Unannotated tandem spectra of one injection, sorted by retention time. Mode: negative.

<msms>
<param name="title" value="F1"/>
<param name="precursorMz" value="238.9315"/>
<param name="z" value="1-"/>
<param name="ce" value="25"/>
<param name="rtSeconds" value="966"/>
<mz>102.9555 195.1387 112.9840</mz>
<intensity>100.0 9.1 8.0</intensity>
</msms>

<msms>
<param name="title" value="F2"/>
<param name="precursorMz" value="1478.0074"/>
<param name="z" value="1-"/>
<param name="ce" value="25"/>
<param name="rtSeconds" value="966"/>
<mz>281.2495 1477.9875 248.0708 181.2231 206.9684</mz>
<intensity>100.0 51.0 43.4 38.9 33.7</intensity>
</msms>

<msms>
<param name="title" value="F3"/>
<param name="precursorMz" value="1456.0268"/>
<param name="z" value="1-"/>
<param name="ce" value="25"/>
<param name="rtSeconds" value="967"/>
<mz>281.2488 417.2407 152.9950 699.5017 435.2509 78.9569 401.2996 516.5053 744.3580 242.1925</mz>
<intensity>100.0 35.0 32.2 26.5 17.8 15.6 5.7 5.3 5.1 4.8</intensity>
</msms>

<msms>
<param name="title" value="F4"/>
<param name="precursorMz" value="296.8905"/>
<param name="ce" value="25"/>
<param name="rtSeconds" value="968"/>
<mz>92.9266 102.9554 235.2504</mz>
<intensity>100.0 47.6 8.5</intensity>
</msms>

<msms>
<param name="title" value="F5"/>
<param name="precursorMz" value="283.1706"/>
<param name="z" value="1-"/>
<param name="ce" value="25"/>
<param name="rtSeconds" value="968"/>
<mz>283.1667 107.0488 158.1129</mz>
<intensity>100.0 27.5 17.0</intensity>
</msms>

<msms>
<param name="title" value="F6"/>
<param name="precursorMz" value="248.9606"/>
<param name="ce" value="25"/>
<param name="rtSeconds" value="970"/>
<mz>112.9844</mz>
<intensity>100.0</intensity>
</msms>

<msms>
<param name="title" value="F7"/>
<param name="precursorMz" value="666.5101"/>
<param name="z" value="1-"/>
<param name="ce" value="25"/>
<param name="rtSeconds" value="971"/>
<mz>241.2173 152.9947 377.2101 288.2926 162.9600 666.5183</mz>
<intensity>100.0 39.6 35.3 20.2 18.6 17.6</intensity>
</msms>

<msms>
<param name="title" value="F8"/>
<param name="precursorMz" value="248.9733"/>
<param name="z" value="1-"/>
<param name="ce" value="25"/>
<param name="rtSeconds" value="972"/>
<mz>248.9732 112.9843</mz>
<intensity>100.0 2.5</intensity>
</msms>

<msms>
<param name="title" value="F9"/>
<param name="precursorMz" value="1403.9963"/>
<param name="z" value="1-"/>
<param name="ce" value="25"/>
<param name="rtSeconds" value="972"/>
<mz>255.2331 281.2504 673.4788 417.2409 152.9950 391.2256 160.9742 403.4850 301.0534 302.9800</mz>
<intensity>100.0 67.6 54.5 51.7 46.6 42.4 30.3 29.9 28.9 28.6</intensity>
</msms>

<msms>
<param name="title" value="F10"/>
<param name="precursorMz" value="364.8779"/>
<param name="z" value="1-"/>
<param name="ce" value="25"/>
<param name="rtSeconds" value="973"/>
<mz>92.9267 102.9550 228.9029 259.0138 169.2150 214.2222</mz>
<intensity>100.0 84.7 28.7 22.1 20.8 20.0</intensity>
</msms>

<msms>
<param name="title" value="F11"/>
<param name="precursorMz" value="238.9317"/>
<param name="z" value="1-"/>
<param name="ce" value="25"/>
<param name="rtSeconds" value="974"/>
<mz>102.9555 195.1385 199.9653</mz>
<intensity>100.0 13.3 4.8</intensity>
</msms>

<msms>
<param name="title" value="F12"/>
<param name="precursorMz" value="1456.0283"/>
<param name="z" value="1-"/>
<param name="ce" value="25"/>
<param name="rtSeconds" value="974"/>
<mz>281.2483 417.2414 152.9949 1124.7133 535.5450 164.0715 88.9050 90.9514</mz>
<intensity>100.0 54.5 47.7 31.8 29.3 26.7 24.1 22.8</intensity>
</msms>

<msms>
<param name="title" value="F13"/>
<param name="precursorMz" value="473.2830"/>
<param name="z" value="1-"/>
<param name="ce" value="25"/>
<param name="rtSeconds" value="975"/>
<mz>473.2831 234.0956 448.5490 202.0781</mz>
<intensity>100.0 6.4 6.2 5.2</intensity>
</msms>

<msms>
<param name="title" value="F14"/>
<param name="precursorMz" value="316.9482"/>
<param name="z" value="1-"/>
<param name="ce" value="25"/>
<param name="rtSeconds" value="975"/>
<mz>112.9844 180.9732</mz>
<intensity>100.0 4.1</intensity>
</msms>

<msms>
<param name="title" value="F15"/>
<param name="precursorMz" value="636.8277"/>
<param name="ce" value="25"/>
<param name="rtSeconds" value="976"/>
<mz>97.4794 102.9547 228.9023 367.3022</mz>
<intensity>100.0 68.1 61.9 61.9</intensity>
</msms>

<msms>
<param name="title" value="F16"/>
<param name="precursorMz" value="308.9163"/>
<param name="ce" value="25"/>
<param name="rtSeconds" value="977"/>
<mz>104.9527 112.9839 220.8534 166.0021 105.8897</mz>
<intensity>100.0 17.8 14.9 8.1 7.5</intensity>
</msms>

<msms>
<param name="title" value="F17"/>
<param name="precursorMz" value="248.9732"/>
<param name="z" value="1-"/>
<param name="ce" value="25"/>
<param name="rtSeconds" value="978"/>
<mz>248.9732 112.9844</mz>
<intensity>100.0 4.2</intensity>
</msms>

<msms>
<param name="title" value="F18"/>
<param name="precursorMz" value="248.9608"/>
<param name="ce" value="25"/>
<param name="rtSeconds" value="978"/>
<mz>112.9844</mz>
<intensity>100.0</intensity>
</msms>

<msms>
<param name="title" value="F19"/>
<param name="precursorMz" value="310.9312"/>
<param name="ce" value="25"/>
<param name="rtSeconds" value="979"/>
<mz>174.9554 149.0964 146.9601</mz>
<intensity>100.0 19.2 12.2</intensity>
</msms>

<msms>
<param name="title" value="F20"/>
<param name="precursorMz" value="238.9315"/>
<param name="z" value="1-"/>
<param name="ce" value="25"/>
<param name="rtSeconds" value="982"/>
<mz>102.9555 195.1391 112.9840 149.8603 113.0910 124.8929</mz>
<intensity>100.0 13.4 7.6 4.7 3.7 3.7</intensity>
</msms>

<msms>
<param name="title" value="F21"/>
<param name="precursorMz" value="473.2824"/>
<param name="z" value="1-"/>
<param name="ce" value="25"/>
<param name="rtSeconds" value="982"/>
<mz>473.2826 347.0890 103.0667 80.0179</mz>
<intensity>100.0 6.1 5.0 5.0</intensity>
</msms>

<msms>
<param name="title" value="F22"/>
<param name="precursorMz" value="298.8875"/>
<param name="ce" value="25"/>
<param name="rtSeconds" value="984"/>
<mz>94.9237 102.9551 104.9524 252.9962 271.0053 257.0686 232.7581</mz>
<intensity>100.0 33.6 20.5 18.0 12.9 9.2 8.7</intensity>
</msms>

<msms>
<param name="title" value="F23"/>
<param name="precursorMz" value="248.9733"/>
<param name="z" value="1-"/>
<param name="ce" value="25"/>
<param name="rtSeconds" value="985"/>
<mz>248.9731 112.9844</mz>
<intensity>100.0 2.7</intensity>
</msms>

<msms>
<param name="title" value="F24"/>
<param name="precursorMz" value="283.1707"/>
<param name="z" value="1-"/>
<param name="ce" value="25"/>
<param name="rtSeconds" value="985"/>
<mz>283.1670 163.1123 107.0487 119.0040 184.1541 84.0819 165.0852 236.8149</mz>
<intensity>100.0 32.3 21.9 20.8 17.5 16.1 15.5 14.7</intensity>
</msms>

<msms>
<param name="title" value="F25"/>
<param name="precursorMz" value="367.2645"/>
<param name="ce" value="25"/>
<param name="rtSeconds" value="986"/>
<mz>367.2642 94.9231 102.9559 104.9520 231.9330 128.0726 301.8759 111.0499</mz>
<intensity>100.0 23.2 12.3 8.9 8.9 7.7 7.6 7.5</intensity>
</msms>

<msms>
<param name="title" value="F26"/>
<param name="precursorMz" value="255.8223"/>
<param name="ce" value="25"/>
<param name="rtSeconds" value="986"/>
<mz>219.8451 119.9453 255.8199 102.0743</mz>
<intensity>100.0 9.3 6.6 4.1</intensity>
</msms>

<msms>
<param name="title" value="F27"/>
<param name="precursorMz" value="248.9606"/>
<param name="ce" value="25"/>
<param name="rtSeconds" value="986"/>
<mz>112.9843</mz>
<intensity>100.0</intensity>
</msms>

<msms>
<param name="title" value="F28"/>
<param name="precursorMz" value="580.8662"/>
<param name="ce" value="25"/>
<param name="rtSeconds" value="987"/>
<mz>97.4815 104.9522 97.4752 142.1665 257.1982 201.7030 106.7508</mz>
<intensity>100.0 86.2 86.1 55.7 49.5 48.8 47.0</intensity>
</msms>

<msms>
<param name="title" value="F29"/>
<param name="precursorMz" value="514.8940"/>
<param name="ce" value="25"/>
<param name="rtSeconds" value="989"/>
<mz>174.9554 242.9430 97.4761 97.4813 493.1390 158.6022 83.4148</mz>
<intensity>100.0 62.7 44.8 21.5 19.5 17.3 16.6</intensity>
</msms>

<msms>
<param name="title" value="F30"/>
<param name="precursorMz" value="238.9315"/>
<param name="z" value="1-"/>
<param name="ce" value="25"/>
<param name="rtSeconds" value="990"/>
<mz>102.9555 112.9840 195.1389 154.0618 195.1036 162.8925</mz>
<intensity>100.0 12.5 11.8 4.6 3.7 3.6</intensity>
</msms>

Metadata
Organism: Homo sapiens
Acquired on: Thermo Q Exactive Orbitrap
Sample: blank or medium control
Study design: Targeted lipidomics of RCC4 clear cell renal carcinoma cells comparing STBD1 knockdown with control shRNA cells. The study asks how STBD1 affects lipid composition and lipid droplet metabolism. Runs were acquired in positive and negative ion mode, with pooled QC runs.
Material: renal cancer cells
Genotype: control shRNA (shNC)
Method: negative ion mode
Extract: methanol-chloroform lipid extraction
Strain: RCC4
Medium: DMEM with 10% fetal bovine serum
Study: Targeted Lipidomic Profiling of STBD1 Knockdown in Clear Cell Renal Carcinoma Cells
